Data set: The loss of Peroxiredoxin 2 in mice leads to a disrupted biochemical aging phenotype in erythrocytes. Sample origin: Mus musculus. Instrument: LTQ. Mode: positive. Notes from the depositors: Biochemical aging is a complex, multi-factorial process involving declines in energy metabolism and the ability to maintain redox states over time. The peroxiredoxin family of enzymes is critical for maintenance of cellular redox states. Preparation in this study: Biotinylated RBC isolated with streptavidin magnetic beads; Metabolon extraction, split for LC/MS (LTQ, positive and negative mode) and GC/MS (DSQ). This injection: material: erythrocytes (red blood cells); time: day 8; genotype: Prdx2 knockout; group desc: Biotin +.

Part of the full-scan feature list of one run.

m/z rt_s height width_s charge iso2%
396.1 322 8.6e5 3 1 -
401.3 322 3.1e5 3 1 16
344.1 322 1.5e5 2 1 -
550.7 322 2.3e5 2 - -
380.1 322 1.5e5 3 - -
288.1 322 1.2e5 2 - -
302.1 322 1.0e5 2 - -
303.3 322 1.0e5 2 - -
520.1 323 4.6e5 2 1 -
525.4 323 2.6e5 2 - -
304.1 323 2.4e5 2 1 -
330.0 323 1.3e5 3 - -
214.3 324 1.9e5 2 1 -
782.4 324 1.0e5 5 - -
352.1 324 2.1e5 2 - -
477.4 324 1.5e5 2 - -
472.1 325 6.8e5 2 1 9
380.1 325 2.6e5 2 - -
477.5 325 2.1e5 3 - -
400.2 325 1.6e5 3 - -
526.2 326 7.5e5 2 1 -
548.3 326 1.3e5 2 1 24
444.1 326 1.2e5 3 - -
470.2 326 3.4e5 2 1 -
544.3 326 1.4e5 2 - -
502.1 326 1.6e6 2 1 -
524.2 326 3.0e5 2 - -
450.1 326 1.0e5 2 1 -
365.4 327 1.5e5 4 - -
456.1 327 9.0e4 3 - -
431.3 327 1.5e5 3 1 -
478.1 327 1.2e5 2 - -
413.5 328 2.2e5 3 - -
427.2 328 1.9e5 3 - -
678.3 328 1.0e5 1 1 -
414.2 328 6.6e5 2 1 6
458.2 328 6.3e5 1 1 -
426.0 328 3.6e5 3 - -
463.4 328 2.8e5 2 - -
590.3 328 2.0e5 1 1 15
318.1 328 1.9e5 2 1 -
382.2 328 1.9e5 1 - -
546.3 328 1.9e5 2 1 -
528.1 328 1.6e5 2 1 -
530.2 328 1.4e5 1 1 -
424.1 328 9.8e4 3 - -
828.5 328 1.8e5 2 1 -
507.4 328 1.4e5 2 1 -
370.2 328 1.3e5 3 - -
805.1 328 1.3e5 4 - -
418.5 328 1.2e5 6 - -
551.4 328 1.0e5 2 1 -
307.0 329 1.3e6 2 1 4
329.2 329 3.8e5 2 - -
634.5 329 2.3e5 2 1 -
470.1 329 7.2e5 1 1 -
365.9 329 4.0e5 3 - -
323.5 329 3.6e5 3 - -
811.1 329 2.0e5 3 1 -
629.2 329 1.4e5 1 1 -
475.4 329 1.2e5 2 - -
469.5 329 1.3e5 3 - -
504.3 329 1.1e5 2 - -
323.2 329 1.1e5 6 - -
320.1 330 1.2e5 2 - -
302.2 330 9.8e4 2 - -
496.3 331 2.6e5 2 1 -
805.8 331 1.0e5 2 1 -
804.6 331 9.4e4 1 - -
428.1 331 6.7e5 2 1 7
362.1 331 4.0e5 3 1 -
454.0 331 2.7e5 2 1 -
425.3 331 2.1e5 2 - -
433.4 331 2.0e5 3 1 -
420.1 331 1.4e5 2 - -
411.3 331 1.4e5 13 - -
679.8 331 1.1e5 2 - -
345.1 332 1.1e5 3 - -
361.4 332 1.1e5 4 - -
552.3 332 1.6e5 2 1 20
367.3 332 1.2e5 4 - -
522.4 332 8.9e4 2 1 -
837.6 333 1.1e6 2 1 14
530.2 333 6.7e5 2 1 7
815.5 333 4.0e5 3 1 17
480.1 333 4.0e5 2 1 8
836.6 333 3.0e5 2 - -
469.4 333 2.9e5 2 - -
680.0 333 2.6e5 3 1 17
544.3 333 2.1e5 2 - -
332.0 333 1.8e5 2 1 25
663.3 333 1.7e5 2 1 -
612.2 333 1.7e5 5 1 17
391.1 333 1.4e5 20 - -
833.7 333 1.1e5 2 - -
685.5 333 1.1e5 2 1 -
766.5 333 1.0e5 2 1 -
502.3 333 1.0e5 2 - -
814.5 333 9.1e4 8 - -
756.5 333 7.2e5 2 1 11
464.1 333 4.9e5 2 1 14
518.4 333 4.8e5 2 1 11
356.2 333 1.8e5 3 1 15
638.2 333 1.6e5 3 1 22
243.2 333 1.0e5 2 - -
378.4 333 9.5e4 2 - -
496.3 333 3.1e5 2 1 -
340.2 333 1.5e5 2 - -
336.1 334 1.0e5 2 - -
292.1 334 9.2e4 2 1 -
442.1 334 2.2e6 2 1 7
447.3 334 4.6e5 2 1 -
484.0 334 1.4e5 2 1 -
463.5 334 9.5e4 3 - -
441.5 335 2.2e5 4 - -
346.1 335 1.4e5 3 1 -
270.3 335 9.8e4 2 - -
694.4 336 9.3e4 3 1 -
734.5 337 8.5e5 4 1 13
806.5 337 2.3e5 3 1 19
725.5 337 1.5e5 4 - -
703.4 337 4.5e5 4 1 12
723.6 337 1.6e5 2 - -
726.5 337 1.1e5 3 - -
723.2 338 9.2e4 7 1 -
456.1 338 1.3e7 2 1 5
461.4 338 2.0e6 2 1 5
439.2 338 6.3e5 1 1 -
497.9 338 4.6e5 2 1 8
899.0 338 3.8e5 2 - -
896.4 338 1.1e5 3 - -
891.5 338 9.7e4 3 1 -
893.3 338 9.8e4 2 - -
752.2 339 1.1e5 3 1 -
764.3 339 9.0e4 5 1 -
752.5 340 1.6e5 3 1 -
330.1 340 2.3e5 2 1 13
411.6 340 1.0e5 6 - -
419.1 341 2.0e5 15 1 -
781.6 341 2.2e5 2 - -
722.0 342 1.2e5 7 - -
563.3 342 1.1e5 2 - -
754.5 342 1.8e5 4 1 -
837.6 342 1.7e5 4 1 -
727.6 342 1.0e5 5 - -
470.2 343 1.6e6 2 1 6
475.4 343 4.1e5 2 1 9
811.1 343 3.0e5 2 1 23
417.3 343 2.0e5 7 - -
426.1 343 9.5e4 4 - -
453.3 343 9.4e4 2 - -
431.3 343 9.4e4 2 - -
826.8 343 9.3e4 4 1 -
406.3 343 1.1e5 3 - -
782.5 344 1.4e6 4 1 16
760.5 344 4.8e5 4 1 15
643.6 344 1.1e5 4 1 16
546.4 344 1.1e5 2 - -
548.1 344 5.7e5 2 1 12
790.3 344 2.8e5 4 1 -
810.5 344 2.0e5 5 - -
547.4 344 1.7e5 2 - -
553.4 344 9.7e4 2 1 -
524.3 344 9.0e4 2 1 -
411.1 345 1.3e5 11 - -
804.5 346 4.3e5 6 1 -
638.2 346 1.4e5 4 - -
411.8 346 1.4e5 4 - -
839.6 346 1.1e5 5 - -
440.0 346 4.8e5 2 1 -
360.3 346 1.2e5 9 - -
482.0 347 1.1e5 2 - -
370.1 347 1.4e5 2 - -
840.5 347 9.1e4 5 1 -
484.1 348 1.7e6 2 1 6
160.9 348 1.3e5 39 1 19
489.4 348 2.7e5 3 1 17
868.6 348 9.3e4 5 1 28
740.3 349 2.7e5 4 1 18
180.2 349 9.1e4 6 - -
370.1 350 2.5e5 2 1 10
811.5 351 2.3e5 4 - -
130.2 351 1.3e5 47 - -
453.9 351 1.2e5 7 - -
826.7 351 9.9e4 2 - -
809.6 352 3.6e5 3 - -
810.5 352 3.1e5 4 - -
832.5 352 3.0e5 2 1 23
812.5 352 1.1e5 3 - -
808.5 352 1.9e5 4 - -
830.5 352 1.7e5 2 1 -
498.2 354 1.5e5 3 1 15
391.0 354 3.0e6 2 1 5
797.7 354 1.4e6 2 1 19
796.9 354 1.3e6 2 - -
803.0 354 9.1e5 2 1 13
449.9 354 8.3e5 2 1 6
413.3 354 5.6e5 3 1 6
407.6 354 4.3e5 3 1 -
802.2 354 2.8e5 3 - -
406.6 354 1.6e5 2 - -
825.4 354 1.2e5 2 1 -
491.5 354 1.0e5 2 - -
768.3 354 1.0e5 6 1 19
407.2 354 3.0e5 2 - -
795.5 354 1.1e5 2 - -
406.1 354 9.8e4 3 - -
766.3 355 4.9e5 5 - -
767.3 356 2.2e5 5 - -
781.5 356 1.7e5 5 - -
758.5 356 1.7e6 6 1 11
180.9 356 1.2e5 12 - -
780.5 357 3.6e5 5 - -
731.8 359 9.9e4 2 - -
417.3 359 1.2e6 5 - -
453.2 359 2.8e5 4 - -
701.5 359 1.6e5 2 1 -
811.0 360 1.1e7 3 1 27
802.7 360 8.4e5 2 - -
787.5 360 5.5e5 4 1 -
801.9 360 2.8e5 5 - -
716.3 360 1.5e5 2 1 10
768.4 360 1.1e5 2 - -
805.1 360 4.2e7 3 - -
395.1 360 3.4e7 3 1 4
453.9 360 1.2e6 5 1 6
410.1 360 1.2e6 2 - -
412.7 360 6.1e5 4 - -
801.5 360 1.9e5 5 - -
408.0 360 1.7e5 3 - -
620.5 360 1.3e5 2 - -
806.7 361 1.9e7 3 1 3
810.3 361 2.8e6 3 - -
409.5 361 4.0e5 4 - -
622.0 361 1.0e5 2 - -
827.5 361 2.7e5 2 - -
800.6 361 1.8e5 5 - -
748.4 361 1.6e5 3 1 23
411.3 361 3.7e6 4 - -
784.5 361 6.4e5 3 1 -
786.6 361 6.0e5 3 - -
826.5 361 2.8e5 5 - -
799.5 361 1.9e5 3 - -
495.5 361 1.8e5 3 1 -
413.7 361 1.8e5 4 - -
418.4 362 3.0e5 5 - -
160.9 363 1.9e5 9 - -
829.6 363 9.2e4 3 1 -
825.9 363 3.1e5 3 - -
426.1 363 1.3e5 6 - -
805.9 364 4.1e5 3 - -
826.8 364 3.2e5 3 - -
359.3 364 3.2e5 16 - -
825.1 364 1.5e5 7 - -
808.5 364 1.2e5 2 - -
433.3 364 9.5e4 2 - -
742.3 365 2.4e5 5 1 27
198.8 366 3.5e5 20 1 -
408.4 366 1.6e5 3 - -
208.7 366 2.0e5 15 - -
425.6 366 9.1e4 3 - -
409.1 366 8.5e5 2 1 -
204.7 366 4.9e5 9 - -
102.2 366 4.0e5 28 - -
819.5 366 3.0e5 2 1 19
818.2 366 9.7e4 2 - -
174.9 367 5.6e5 9 1 -
177.0 367 3.1e5 14 - -
172.9 367 9.0e5 14 - -
206.7 367 2.7e5 14 - -
200.9 367 1.4e5 18 - -
804.2 368 1.8e5 6 - -
738.3 368 1.2e5 3 1 25
827.4 368 1.0e5 3 - -
828.2 368 1.0e5 5 - -
805.6 368 5.3e5 6 - -
503.2 368 9.9e4 8 - -
206.1 369 1.4e5 11 - -
484.0 369 2.5e5 2 1 9
788.3 369 1.0e5 4 1 27
803.6 369 9.8e4 5 - -
829.6 370 2.3e5 6 - -
391.0 370 2.0e5 14 - -
483.5 370 1.3e5 3 - -
194.8 371 4.9e5 8 - -
163.0 371 1.2e5 9 - -
307.0 371 9.9e4 11 - -
148.9 371 7.8e5 8 - -
826.6 371 1.7e5 2 1 -
825.5 371 1.4e5 6 - -
180.7 372 1.4e6 9 - -
828.8 372 2.7e5 7 - -
830.6 372 1.4e5 6 - -
810.6 372 9.9e4 4 - -
180.1 372 4.2e5 5 - -
355.2 372 2.0e5 16 - -
784.4 372 1.5e5 4 1 -
338.2 372 1.1e5 2 1 -
853.6 372 1.1e5 3 - -
302.5 372 1.0e5 6 - -
155.1 372 9.2e4 11 - -
833.4 373 1.4e5 3 - -
401.4 373 9.2e4 6 - -
833.0 373 1.1e5 4 - -
666.2 373 1.1e5 2 - -
724.2 373 9.6e4 3 1 -
186.9 373 1.2e5 13 - -
179.1 373 9.0e4 9 - -
423.0 374 5.2e5 3 1 8
434.3 374 2.2e5 4 - -
857.3 374 1.8e5 4 1 -
422.3 374 1.1e5 5 - -
441.3 375 1.5e5 4 1 -
859.1 375 1.5e5 3 1 -
856.6 375 1.2e5 2 - -
835.0 375 1.1e5 7 1 -
419.0 375 1.7e6 4 1 6
435.6 375 3.8e5 4 1 16
852.5 375 2.4e5 2 - -
433.4 375 1.0e5 4 - -
164.9 375 4.6e5 6 - -
828.3 375 1.7e5 4 - -
830.5 375 1.7e5 3 - -
853.3 376 7.0e5 3 1 17
410.5 376 9.9e4 4 - -
101.2 376 9.6e4 16 - -
435.0 376 2.2e5 6 - -
764.3 376 1.4e5 2 1 -
196.8 377 2.4e5 15 - -
411.4 377 1.8e5 5 - -
166.1 377 1.2e5 32 - -
810.8 377 3.2e5 2 1 -
825.0 377 9.0e4 3 - -
167.0 378 1.9e5 45 - -
127.2 378 1.3e5 2 - -
826.2 379 1.2e5 1 - -
172.1 379 9.6e4 6 - -
204.1 379 1.6e5 11 - -
246.0 379 1.1e5 5 - -
394.5 379 1.8e5 6 - -
205.1 380 1.3e5 4 - -
184.1 380 9.7e4 16 - -
202.0 380 8.9e4 11 - -
181.1 381 2.4e5 30 - -
198.0 381 1.6e5 16 - -
124.1 381 8.9e4 36 - -
135.1 381 1.9e5 20 - -
336.8 381 9.4e4 6 1 -
151.1 382 2.3e5 28 - -
152.1 382 1.1e5 49 - -
164.0 383 2.1e5 24 - -
195.8 383 1.1e6 16 - -
169.1 385 1.2e5 59 - -
168.1 388 1.1e5 43 - -
193.9 388 9.2e4 24 - -
195.2 389 1.8e5 3 - -
209.8 393 1.8e5 28 - -
123.1 395 9.6e4 19 - -
182.0 400 1.1e5 45 - -
394.4 417 1.0e5 7 - -
